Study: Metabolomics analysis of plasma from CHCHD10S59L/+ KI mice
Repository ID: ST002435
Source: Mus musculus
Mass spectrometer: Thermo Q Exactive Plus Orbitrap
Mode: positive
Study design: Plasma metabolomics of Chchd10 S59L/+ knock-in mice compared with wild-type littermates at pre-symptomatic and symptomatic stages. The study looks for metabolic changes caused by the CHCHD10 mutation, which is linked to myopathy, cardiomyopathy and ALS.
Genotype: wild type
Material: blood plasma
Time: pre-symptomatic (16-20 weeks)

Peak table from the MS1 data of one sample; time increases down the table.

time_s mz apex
436 790.559 4.2e5
436 836.548 3.5e5
436 809.036 2.5e5
436 223.989 6.2e5
436 845.612 3.2e5
436 826.598 1.6e6
436 842.593 1.3e6
436 824.582 8.4e5
436 74.097 5.1e5
436 72.082 4.9e5
436 784.528 4.1e5
436 814.598 1.1e6
436 426.810 4.4e5
436 678.472 3.2e5
436 782.512 2.8e5
437 83.061 9.2e5
437 832.571 8.3e5
437 839.566 3.3e5
437 819.589 1.3e6
437 88.076 1.1e6
437 823.569 6.2e5
437 788.581 2.9e5
437 854.531 1.5e6
437 73.029 2.5e5
438 401.296 6.0e5
438 754.539 7.6e5
438 838.534 1.7e6
438 822.566 1.3e6
438 98.985 6.2e5
438 400.795 1.2e6
439 836.518 6.8e5
439 768.496 4.9e5
439 718.577 4.4e5
439 858.588 7.2e5
440 70.066 2.8e5
440 852.515 5.4e5
440 812.548 2.0e6
440 132.102 1.6e6
440 399.787 6.1e5
440 720.592 5.7e5
440 74.097 4.8e5
441 296.259 4.8e5
441 60.045 2.9e5
441 88.076 1.1e6
441 813.552 9.5e5
441 61.041 4.2e5
441 718.540 2.6e5
441 138.055 2.5e5
441 83.061 8.9e5
441 74.097 5.1e5
441 786.567 1.3e6
441 802.561 1.1e6
441 838.563 6.8e5
441 720.556 5.8e5
441 784.551 3.5e5
442 413.802 7.4e5
442 650.441 4.6e5
442 61.041 3.6e5
442 132.102 1.7e6
442 391.789 1.0e6
442 125.000 4.6e5
443 141.959 4.5e5
443 704.525 4.7e5
443 391.285 3.7e5
443 394.776 3.2e5
443 829.506 2.9e5
443 83.061 8.4e5
443 806.554 6.1e5
443 783.574 2.5e5
443 390.781 2.5e5
444 802.527 1.2e6
444 805.545 6.3e5
444 61.041 4.5e5
444 776.618 3.0e5
444 688.456 2.9e5
444 125.000 6.4e5
444 476.349 4.9e5
444 342.140 3.0e5
444 415.290 2.9e5
444 706.540 1.8e6
444 794.533 2.0e6
445 88.076 1.1e6
445 132.102 1.9e6
445 805.615 3.2e5
445 387.281 1.3e6
445 151.116 1.1e6
445 98.985 5.6e5
445 102.092 4.3e5
445 854.558 2.5e5
445 74.061 4.3e5
446 508.268 3.3e5
446 762.601 2.7e5
446 83.061 1.1e6
446 567.238 5.0e5
446 72.082 4.9e5
446 748.550 4.3e5
447 172.095 3.6e5
447 385.771 4.4e5
447 86.909 3.7e5
447 760.549 2.9e5
447 832.609 2.9e5
448 84.912 8.0e5
448 810.531 1.2e6
448 758.535 7.4e5
448 343.742 2.9e5
448 812.517 1.7e6
448 752.489 5.3e5
449 418.313 5.5e5
449 399.787 3.0e5
449 377.774 2.8e5
450 746.535 1.2e6
450 74.097 5.0e5
450 824.484 4.1e5
450 125.000 3.2e5
450 246.171 9.1e5
450 400.795 4.1e5
451 840.577 7.7e5
451 760.516 4.8e5
451 856.545 6.9e5
451 744.520 4.4e5
451 406.777 2.7e5
451 820.539 4.4e5
451 854.530 2.7e5
453 748.515 4.1e5
454 826.528 9.6e5
454 804.578 7.0e5
454 321.218 5.6e5
454 852.543 3.8e5
454 842.524 6.2e5
454 688.457 4.9e5
454 86.061 6.5e5
454 482.325 3.7e5
455 273.218 4.1e5
455 843.528 3.3e5
456 650.478 6.1e5
456 833.575 6.6e5
456 750.603 4.0e5
457 806.556 1.4e6
457 404.298 1.1e6
457 386.779 9.7e5
457 674.478 5.0e5
457 648.461 2.5e5
457 86.097 5.0e5
457 125.000 2.5e5
458 803.530 1.0e6
458 857.578 2.8e5
458 748.551 2.6e5
458 496.318 3.1e5
459 856.574 5.7e5
459 784.514 3.6e5
459 718.467 3.0e5
459 518.300 2.5e5
459 720.483 9.4e5
459 854.558 3.3e5
459 86.061 5.7e5
459 154.098 5.3e5
459 784.479 3.6e5
459 730.503 3.0e5
460 712.457 4.7e5
460 800.510 6.2e5
461 746.499 1.5e6
461 86.097 1.0e6
461 706.468 7.8e5
461 86.061 5.9e5
462 732.484 1.8e6
462 112.076 5.4e5
462 714.473 7.2e5
463 622.446 1.2e6
463 294.155 2.6e5
464 692.452 1.8e6
464 834.588 1.6e6
464 756.484 3.7e5
464 131.082 1.2e6
465 716.488 1.5e6
465 726.472 3.7e5
465 83.061 1.2e6
465 702.473 9.1e5
465 86.061 5.9e5
465 758.499 2.6e5
466 484.316 5.6e5
466 844.539 5.4e5
466 734.498 4.1e5
466 500.290 3.2e5
466 730.468 7.9e5
466 706.502 6.0e5
466 822.552 4.0e5
466 462.334 1.4e6
467 798.567 3.4e5
467 728.488 4.7e5
468 730.504 5.2e5
468 845.542 2.5e5
469 756.424 2.9e5
469 740.452 2.6e5
470 374.208 3.3e5
470 608.430 2.8e5
470 690.437 2.5e5
470 678.437 1.5e6
470 693.491 2.8e5
471 374.281 3.3e5
471 692.488 6.4e5
